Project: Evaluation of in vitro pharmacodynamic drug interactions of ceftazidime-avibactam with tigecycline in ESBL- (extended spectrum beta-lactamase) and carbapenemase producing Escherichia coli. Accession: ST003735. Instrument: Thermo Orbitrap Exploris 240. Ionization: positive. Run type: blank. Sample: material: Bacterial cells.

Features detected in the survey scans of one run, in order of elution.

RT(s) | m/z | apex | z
1034 | 123.0915 | 1.3e4 | -
1035 | 200.9721 | 1.9e4 | -
1035 | 139.0500 | 1.2e4 | -
1036 | 210.1599 | 1.6e4 | -
1036 | 70.0638 | 1.2e4 | -
1037 | 60.0443 | 1.6e5 | -
1037 | 132.0986 | 1.5e4 | -
1038 | 120.0653 | 4.1e5 | -
1038 | 198.1316 | 1.5e4 | -
1038 | 164.0816 | 1.4e4 | -
1038 | 520.3322 | 1.3e4 | -
1039 | 194.1173 | 1.5e5 | -
1039 | 80.9477 | 1.7e4 | -
1040 | 188.0915 | 1.6e4 | -
1040 | 259.1649 | 1.5e4 | -
1040 | 227.1220 | 1.3e4 | -
1041 | 180.9038 | 1.7e4 | -
1041 | 189.0521 | 1.3e4 | -
1041 | 96.0555 | 1.3e4 | -
1042 | 178.1224 | 4.6e4 | -
1042 | 190.9791 | 1.3e4 | -
1042 | 106.0497 | 1.1e5 | -
1042 | 540.4462 | 1.3e4 | -
1042 | 250.1774 | 1.3e4 | -
1043 | 473.2506 | 1.5e4 | -
1045 | 74.0963 | 3.4e5 | -
1045 | 88.0755 | 9.5e4 | -
1045 | 340.2227 | 1.5e4 | -
1046 | 181.0970 | 5.4e4 | -
1046 | 342.2020 | 1.3e4 | -
1047 | 84.0806 | 1.8e5 | -
1047 | 190.1265 | 1.7e4 | -
1047 | 179.0925 | 1.5e4 | -
1047 | 372.3187 | 1.4e4 | -
1048 | 148.0774 | 2.5e4 | -
1048 | 142.0973 | 1.5e4 | -
1048 | 222.1235 | 1.4e4 | -
1048 | 291.1336 | 1.3e4 | -
1049 | 120.0653 | 4.2e5 | -
1049 | 74.0599 | 2.3e5 | -
